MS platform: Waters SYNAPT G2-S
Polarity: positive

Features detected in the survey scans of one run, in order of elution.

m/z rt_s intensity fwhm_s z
501.172 168 7.0e3 4 1
107.049 168 4.1e3 4 -
285.148 168 3.7e3 4 -
174.058 168 2.7e3 5 -
159.081 168 2.5e3 5 -
287.091 168 2.2e3 5 -
147.081 168 2.1e3 5 -
517.146 168 1.5e3 6 -
463.122 168 1.1e3 4 -
173.096 168 9.8e2 7 -
369.151 168 7.7e2 5 -
293.149 168 5.7e2 5 -
216.114 168 5.4e2 4 -
301.118 168 5.1e2 5 -
145.991 169 8.9e3 5 1
409.182 169 1.1e3 6 -
120.996 169 1.0e3 5 -
239.126 169 9.9e2 9 -
153.055 169 9.1e2 4 -
236.166 169 9.0e2 6 -
100.076 169 8.3e2 5 -
207.138 169 7.6e2 8 -
291.136 169 6.7e2 9 -
261.112 169 4.7e2 5 -
117.996 169 4.5e2 6 -
101.043 169 4.4e2 9 -
277.144 169 4.2e2 23 -
285.076 170 2.4e3 4 -
189.127 170 2.1e3 4 -
237.149 170 1.7e3 7 -
423.162 170 1.7e3 5 -
119.086 170 1.6e3 6 -
255.159 170 1.3e3 4 -
210.111 170 8.3e2 4 -
225.148 170 5.0e2 14 -
191.107 171 2.1e3 4 -
371.168 171 1.9e3 4 1
177.128 171 1.1e3 5 -
295.189 171 6.6e2 4 -
364.187 171 6.1e2 6 -
